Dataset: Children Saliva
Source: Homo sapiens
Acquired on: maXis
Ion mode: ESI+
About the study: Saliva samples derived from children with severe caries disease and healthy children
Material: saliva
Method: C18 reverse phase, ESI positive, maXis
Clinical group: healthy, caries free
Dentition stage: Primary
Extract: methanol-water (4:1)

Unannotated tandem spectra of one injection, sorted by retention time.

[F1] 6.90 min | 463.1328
over 40% | 461.3094	355.0725	299.0644	281.0504	225.0418	223.0599	207.0314
10 to 40% | 461.2435	447.1237	371.0961	313.2211	268.0123	225.0595	224.0689	209.0088	167.0577	163.0992	140.0705

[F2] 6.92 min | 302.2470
over 40% | 302.2433
10 to 40% | 115.0380
up to 10% | 287.2905	283.2575	267.1609	264.2571	234.0534	166.1250	165.1516	163.0691

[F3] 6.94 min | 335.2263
over 40% | 333.2769	167.0388	149.0266
10 to 40% | 335.2257	193.1995	169.0312	165.0899	151.0212	113.1350
up to 10% | 333.2383	319.3068	318.2449	284.9313	267.1704	236.2021

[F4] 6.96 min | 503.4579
over 40% | 503.4546
10 to 40% | 430.3680	123.1152
up to 10% | 449.3299	431.3665	409.2625	386.2731	370.1769	365.3303	363.3118	314.0372	271.2441	266.2271	263.2678	263.2008	261.2705	258.1856	189.1594

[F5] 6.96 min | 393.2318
over 40% | 135.0105	120.9949
10 to 40% | 289.1813	225.0411	207.0289	195.0162	193.0183	177.0873
up to 10% | 391.3155	391.2480	377.3147	331.2252	284.1575	283.1484	194.0259	175.0007	167.1732	121.9967

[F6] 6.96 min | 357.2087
over 40% | 357.2039	355.2853
10 to 40% | 333.3015	308.1962	299.2135	201.1286	169.1186	153.1638	83.0213
up to 10% | 355.2329	332.2939	276.0312	100.0748

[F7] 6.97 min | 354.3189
over 40% | 354.3164	331.3020
10 to 40% | 352.3119	337.3438	336.2387	335.2937	332.3035	332.1379	331.2135	313.2969	265.2603	250.8764	156.1260	150.0278	97.0988
up to 10% | 349.3038	334.3136	149.0281

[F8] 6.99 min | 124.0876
over 40% | 124.0864
up to 10% | 79.1799

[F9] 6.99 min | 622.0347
over 40% | 622.0306
10 to 40% | 539.9980	267.9384	225.8793
up to 10% | 602.4381	484.7675	477.9915	476.0011	380.1552	369.7582	360.2227	355.1999	353.9410	337.2315	331.9440	230.9202	227.9291	157.1159

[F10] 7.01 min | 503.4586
over 40% | 503.4562
10 to 40% | 430.3702	123.1152
up to 10% | 501.2955	449.3449	432.4078	431.3645	428.3607	427.2206	364.3113	268.1639	264.2841	257.2072	229.1456	219.1009	181.1217	109.1005	96.0872

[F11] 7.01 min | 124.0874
over 40% | 124.0865
10 to 40% | 123.0862	123.0414
up to 10% | 124.3463

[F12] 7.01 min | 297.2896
over 40% | 297.2935	281.2504	254.2822
10 to 40% | 281.0650	276.1630	274.8335	257.2329	255.2829	253.2581	239.2333	200.1069
up to 10% | 273.2410	255.1859	254.8428	179.1405

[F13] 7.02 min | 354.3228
over 40% | 331.3045
10 to 40% | 352.2492	335.2898	333.3098	332.2982	314.2933	307.2652	295.2828	286.2600	239.0932	196.0954	195.1172	186.1158	161.1337	145.0473	141.0899	129.0750	75.0263

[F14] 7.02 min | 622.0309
over 40% | 622.0257
10 to 40% | 558.0197	455.9878	252.9352
up to 10% | 477.9955	475.9834	415.9830	393.9763	371.9839	369.2493	318.7470	314.1806	313.1716	250.9602	227.9218	152.0778	146.9496	103.0099

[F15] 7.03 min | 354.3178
over 40% | 354.3158	331.3024
10 to 40% | 342.9414	335.9968	333.8287	315.1847	299.2744	293.2463	249.2578	234.2248	212.0970	195.1007	186.0733	183.1361	171.0525	169.1125	161.0964	101.0709

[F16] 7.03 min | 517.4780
over 40% | 517.4725	515.4574
10 to 40% | 444.3814	443.3649	378.3389	138.0884	123.1209
up to 10% | 515.5868	443.2809	442.3651	437.6782	378.3748	355.2779	238.1755	214.9268	173.0733	162.9062	141.0944

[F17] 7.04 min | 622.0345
over 40% | 622.0314	369.2409
10 to 40% | 370.2476	347.2585	313.1770	213.9930
up to 10% | 455.9883	420.8748	414.0104	365.2042	349.2090	331.9546	323.1615	269.9420	251.1356	228.9173	192.1118	116.0786

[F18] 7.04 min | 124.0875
over 40% | 124.0850
10 to 40% | 102.5320	100.0308
up to 10% | 84.9582

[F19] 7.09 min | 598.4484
over 40% | 343.1904
10 to 40% | 595.4431	579.4199	472.2602	404.1712	347.1263	345.1907	344.7683	344.1931	343.2792	343.2549	320.1194	305.8353	249.1512	225.0621	191.0109	163.0998	95.9254

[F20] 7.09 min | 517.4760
over 40% | 517.4702	515.4521
10 to 40% | 444.3833	443.3722	442.3622	123.1148
up to 10% | 514.3625	445.3881	375.1327	312.7480	305.2796	275.2688	263.1944	249.2271	205.1945	195.1324	182.0853	111.1138

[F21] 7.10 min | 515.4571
over 40% | 515.4550
10 to 40% | 442.3722	123.1154
up to 10% | 513.2920	510.5107	445.3774	428.8409	416.9013	401.1889	398.3756	378.3504	376.3156	370.2709	290.1819	198.8583	198.2272	195.0955	167.1830

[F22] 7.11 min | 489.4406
over 40% | 487.3072	416.3497	123.1161
10 to 40% | 433.2643	429.2432	424.4738	418.3566	393.3089	378.1118	353.2758	351.3143	350.3181	349.2388	348.2895	305.1121	277.1426	256.0744	178.9624

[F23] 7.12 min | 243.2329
over 40% | 243.2346
10 to 40% | 89.0601
up to 10% | 184.9750	161.1444	153.1331	99.0408	95.0820

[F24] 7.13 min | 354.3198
over 40% | 354.3189	332.3088	331.2992
10 to 40% | 352.3962	352.3442	334.3081	314.2989	313.1436	299.2553	286.8800	277.1934	245.2314	201.1384	181.0880	168.9691	147.0807	124.1202	107.9661

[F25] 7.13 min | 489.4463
over 40% | 489.4407	487.3112
10 to 40% | 487.3536	453.3264	435.2204	416.3417	407.1306	398.3444	393.3101	353.2648	350.3057	279.1718	249.1215	249.0369	237.0661	181.1544	137.1008	123.1178

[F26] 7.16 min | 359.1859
over 40% | 359.1895
10 to 40% | 282.2896	207.0975
up to 10% | 357.3212	357.1975	340.3457	333.9595	295.1938	283.0609	264.1957	263.1552	204.0708	203.0468	195.0723	191.0730	189.1614	169.1454	95.1154

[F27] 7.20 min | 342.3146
over 40% | 282.2790
10 to 40% | 283.2837	247.2371
up to 10% | 322.8505	303.2302	284.2800	266.2500	265.3017	248.2419	208.1860	206.1020	199.1731	191.1763	170.1534	156.1409	121.1014	114.0952	94.0632

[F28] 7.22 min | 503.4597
over 40% | 503.4572
10 to 40% | 430.3683	364.3210
up to 10% | 501.2940	433.3925	432.3772	431.3687	412.3560	384.3530	365.3170	319.2996	239.1253	226.1108	225.2197	218.9580	172.0060	123.1144	105.0665

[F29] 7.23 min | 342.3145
over 40% | 282.2790
10 to 40% | 318.1648	307.2559	284.2895	283.2865	283.2618	265.2629	247.2424	218.1980	169.1595	114.0915	111.1151
up to 10% | 327.1333	325.2505	284.3219	281.2464	263.1455	211.2026

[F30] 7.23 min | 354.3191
over 40% | 331.3046	313.2908
10 to 40% | 339.2224	337.3025	335.2951	332.3065	327.2746	301.7838	297.2239	267.2437	218.9592	180.9941	137.0944	133.1030	117.0746	99.0620
up to 10% | 295.2842	258.2316

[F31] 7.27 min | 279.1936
over 40% | 279.1926
10 to 40% | 277.2178
up to 10% | 263.2427	240.2701	233.1799	222.2259	221.1151	212.1952	205.0195	196.1034	170.1514	167.0921	156.1347	107.0837	97.0616	93.0724

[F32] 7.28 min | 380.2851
over 40% | 363.2566	307.1935
10 to 40% | 380.2804	378.3561	357.8393	357.1822	343.3050	310.1989	297.9697	289.1915	279.1895	211.1706	193.0117	184.1780	178.0619	155.1056	150.0166	120.9966

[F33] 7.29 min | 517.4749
over 40% | 517.4715
10 to 40% | 444.3844
up to 10% | 515.4617	445.3858	443.3710	442.3795	426.3780	416.2473	379.3471	378.3340	363.8003	361.3117	305.2276	266.2065	182.1147	168.1022	124.1203	123.1169

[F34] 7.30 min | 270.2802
over 40% | 270.2830
10 to 40% | 176.9911	165.0880	157.1233	121.1085	107.0881	94.0734
up to 10% | 252.2009	127.1094	85.0637

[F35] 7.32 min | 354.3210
over 40% | 354.3214
10 to 40% | 332.3115	331.3037	331.2805	319.3060	313.2876	267.2706	184.1598	131.0871	127.1076	103.0736	95.0835
up to 10% | 333.8532	320.3019	127.1253	99.0626	97.0940	97.0439

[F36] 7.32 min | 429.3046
over 40% | 123.1172
10 to 40% | 390.7452	124.1162
up to 10% | 427.2409	412.3560	389.1929	388.9559	387.2846	373.2495	370.2606	369.2911	361.2777	349.3419	297.2444	282.2808	203.1801	121.1046	81.0728

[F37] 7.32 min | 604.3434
over 40% | 604.3406
10 to 40% | 601.3735	474.2586	474.2057	436.1458	428.2526	365.2596	345.1305	325.2662	320.1635	277.0557	235.2169	232.0480	228.1254	221.2353	179.1130	176.0502	117.0872

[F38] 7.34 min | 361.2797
over 40% | 345.2998	339.8498	327.2583	321.7497	304.2653	290.9248	289.0735	261.1403	247.2456	241.2194	207.1076	156.0561	113.1300	105.0003	100.0829	99.1284
10 to 40% | 344.8348	149.1347

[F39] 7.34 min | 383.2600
over 40% | 383.2579
10 to 40% | 381.3236	381.2239	380.4508	359.3308	329.2067	322.2388	313.1573	270.1967	264.2041	257.2101	256.1029	253.0671	221.1793
up to 10% | 366.0684	360.2447	314.1799	190.9703

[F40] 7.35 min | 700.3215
over 40% | 660.2902	659.2857
10 to 40% | 700.3197
up to 10% | 661.2910	638.3109	637.3710	637.3054	635.8649	582.3702	582.2109	543.1835	523.3515	492.9829	395.2898	391.1597	351.2178	210.0438	175.1330

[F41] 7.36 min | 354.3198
over 40% | 354.3163	331.3037
10 to 40% | 349.8420	338.3026	337.2767	335.3437	313.2893	310.3237	310.2177	275.2380	270.3002	240.0546	147.0840	140.0871	137.1689	135.0836	114.0968	110.0947

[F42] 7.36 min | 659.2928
over 40% | 659.2954
10 to 40% | 603.3099	601.5734	598.3708	537.2451	507.8252	505.0094	457.3199	455.2244	400.0985	380.2841	375.1593	357.2097	343.2729	321.2828	304.2685	298.0933	265.0986

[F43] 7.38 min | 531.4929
over 40% | 531.4878
10 to 40% | 123.1157
up to 10% | 529.4742	529.3519	499.3571	493.2866	459.4014	458.4005	376.3528	331.3365	283.1514	276.2049	253.1366	239.1232	165.1281	141.0853	124.1213	107.9668

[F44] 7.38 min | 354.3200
over 40% | 354.3183	332.3059	331.2969	314.1774
10 to 40% | 351.8341	336.2942	331.2522	314.2982	313.2924	295.2804	292.2600	275.1787	270.2758	265.2541	187.0879	151.0779	131.0912	95.0882

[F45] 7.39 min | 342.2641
over 40% | 340.3894	249.1887	235.1656	161.0955	157.0858
10 to 40% | 340.2779	325.2532	282.2831	250.1878	249.2326	179.9711	177.0915	177.0700	163.1466	159.0813	155.0665	145.1045	95.0864

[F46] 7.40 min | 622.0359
over 40% | 622.0303
10 to 40% | 558.0110	540.0149	521.0121	395.2717	331.9460	329.1732	321.2362
up to 10% | 588.6382	560.6008	405.1534	383.7196	325.2831	323.2430	310.2826	290.9345	289.1832	250.9094

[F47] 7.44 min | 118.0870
over 40% | 118.0849
up to 10% | 118.3792	117.9641	117.3540

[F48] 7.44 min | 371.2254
over 40% | 371.2218
10 to 40% | 329.1737	120.9931
up to 10% | 369.2706	369.1836	355.2842	355.0773	353.2874	295.2695	291.1808	259.0515	229.1434	187.0829	167.1768	137.0925	133.0984	123.0086	95.0474

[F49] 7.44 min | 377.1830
over 40% | 190.9857	102.9841
up to 10% | 375.3240	375.2843	361.3109	357.3509	357.2792	341.3099	331.2992	323.1646	208.9925	192.9872	170.0745	120.9740	120.9566	104.9921	103.9852	87.0081

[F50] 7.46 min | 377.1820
over 40% | 190.9830	102.9841
10 to 40% | 360.3105	335.2724	314.2832	191.9834	170.2020	167.1514	138.9921	118.9628	89.0246
up to 10% | 358.3079	333.1708	205.1967	192.9753	173.0196	170.1180	124.0744

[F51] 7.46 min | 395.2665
over 40% | 393.3485	393.2638	377.2585	374.1949	372.1960	193.1147	190.9829	137.1348
10 to 40% | 379.3136	379.2785	361.3092	353.1421	316.1639	312.1738	197.1297	196.9827	187.0374	156.9874

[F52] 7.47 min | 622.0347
over 40% | 622.0287
10 to 40% | 481.5327	455.9803	439.0820	367.2814	349.2933	322.1133	228.1270	85.0784
up to 10% | 540.0178	478.0157	293.2892	281.9963	277.9374	246.9847	246.9209	228.9155	99.0782

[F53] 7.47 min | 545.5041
over 40% | 545.5024	543.4832
10 to 40% | 473.4185	231.0136
up to 10% | 527.2648	470.3999	469.0999	359.3344	343.3325	312.0494	208.1783	193.1566	183.1693	181.1624	167.1421	161.1007	124.1190	123.1161

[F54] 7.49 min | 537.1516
over 40% | 371.1006	355.0707	223.0639
10 to 40% | 373.1017	372.0992	356.0691	299.0574	297.0798	285.0074	281.0532	266.9994	225.0445	224.0616	207.0337
up to 10% | 357.0665	339.0399	267.9986	208.0356

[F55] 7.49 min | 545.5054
over 40% | 545.5028	543.4900
10 to 40% | 472.4084	470.3955	181.0821	123.1144
up to 10% | 483.2810	443.4069	431.2303	408.3146	406.3224	377.0488	349.3341	340.0659	305.3190	269.9865	229.1531	190.9020

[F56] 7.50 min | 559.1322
over 40% | 559.1298
10 to 40% | 373.0942	301.2126	223.0654
up to 10% | 557.4177	497.2741	372.1104	371.0902	357.0746	332.9433	299.0691	285.0081	226.0687	225.0556	197.1517	185.1028	175.0456	127.0775

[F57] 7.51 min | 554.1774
over 40% | 372.1021	371.1036	355.0682	225.0419	223.0632
10 to 40% | 429.0886	373.1053	357.0639	356.0732	301.2097	298.0863	286.0101	285.0128	281.0543	267.0014	265.0144	226.0372	105.0696

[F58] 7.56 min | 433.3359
over 40% | 433.3326	415.3293	291.1943	120.9946
10 to 40% | 431.3583	431.3164	431.2767	431.2377	395.2217	394.2649	391.2641	354.2018	331.1787	289.1833	175.1109	121.9998	102.9832	85.1043

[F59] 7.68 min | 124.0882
over 40% | 124.0857
up to 10% | 122.1005	115.9659	96.0543

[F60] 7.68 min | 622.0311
over 40% | 622.0308
10 to 40% | 620.1057	579.0392	558.0160	374.9964	274.9420	119.0863
up to 10% | 620.3362	619.4125	540.0104	478.1237	474.7208	361.1647	315.0577	268.9221	216.9226	165.1695	164.0796

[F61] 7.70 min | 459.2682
over 40% | 459.2667	403.2032	291.0752
10 to 40% | 404.2058	348.1589	347.1401
up to 10% | 457.2939	412.7985	399.2171	292.0831	264.0522	263.0382	251.0482	234.1604	203.1845	197.0273	175.0128	80.9458

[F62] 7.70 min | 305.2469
over 40% | 305.2488	138.0586	125.1312
10 to 40% | 303.2985	303.2639	176.1510	150.9427

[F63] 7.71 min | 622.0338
over 40% | 622.0300
10 to 40% | 619.0977
up to 10% | 619.4251	601.0930	540.9855	509.3585	455.9853	445.2191	434.1509	329.9541	317.2390	244.9119	166.0926	162.0611	139.0897	132.0789	125.0839	97.1015

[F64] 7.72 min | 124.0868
over 40% | 124.0855
10 to 40% | 123.0900
up to 10% | 124.0353	123.1408	123.1140

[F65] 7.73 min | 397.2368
over 40% | 397.2344
10 to 40% | 395.3055	381.2973	329.1733	327.2267	187.1488	176.1224	173.9890	119.0677
up to 10% | 395.3566	395.2567	379.3141	374.2534	369.1971	331.1831	330.1684	282.2842	219.2063

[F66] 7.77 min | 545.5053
over 40% | 545.5008
10 to 40% | 543.4903	529.3907	472.4141
up to 10% | 543.3358	530.3994	489.3100	473.4145	471.3959	470.3939	406.3672	289.1753	271.1715	259.1392	124.1176	123.1153	123.0071	105.0034

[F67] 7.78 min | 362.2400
over 40% | 342.3063	273.1448	268.2728
10 to 40% | 360.3355	360.3117	344.3088	343.3032	325.3012	305.1391	287.2368	274.1442	267.2669	186.0682	185.0611	151.1538	150.1356	96.0867	83.0850

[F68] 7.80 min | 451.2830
over 40% | 451.2812
10 to 40% | 127.1106
up to 10% | 449.3265	449.2319	407.2825	365.1928	363.2214	317.0568	290.1910	210.0690	195.0655	175.1520	165.0856	164.1189	161.1299	120.9957	110.1022	109.1021

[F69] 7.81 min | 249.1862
over 40% | 249.1874	160.1220	118.0752
10 to 40% | 176.1172	162.0997	161.1232	161.0934	119.0844	89.0378
up to 10% | 150.0872

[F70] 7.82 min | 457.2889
over 40% | 457.2831	455.2794	401.2221	289.0984
10 to 40% | 402.2321	346.1605	345.1648	329.1791
up to 10% | 417.3139	399.2745	330.1726	285.2511	281.2562	269.1278	217.0995	217.0619	215.0660	99.0397

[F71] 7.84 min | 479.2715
over 40% | 479.2661
10 to 40% | 82.9455
up to 10% | 440.9497	406.6814	398.3151	377.1984	344.0531	308.0170	299.0682	262.1494	203.1884	196.0537	181.0489	147.1205	145.0492	107.0852	101.0745	98.1042

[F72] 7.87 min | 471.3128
over 40% | 471.3134
10 to 40% | 469.2929
up to 10% | 469.3342	457.3747	455.3196	433.1153	417.2059	409.3431	361.1592	355.2766	305.0999	263.0312	194.1297	187.1430	187.0703	175.9690	101.0734	85.0985

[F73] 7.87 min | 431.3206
over 40% | 307.1903	126.1388	125.1318	120.9956	102.9844
10 to 40% | 415.3789	409.7849	375.2859	289.1941	246.0325	205.0821	199.1158	183.0332	161.1290	155.1405	141.0878	139.0106	84.0917

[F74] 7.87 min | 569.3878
over 40% | 569.3822	567.3684	327.1537	277.1765
10 to 40% | 329.1699	279.1915
up to 10% | 567.4562	530.1743	446.8439	446.2946	328.1610	313.1692	280.1947	278.1772	259.2050	257.2102	184.9554	175.1073
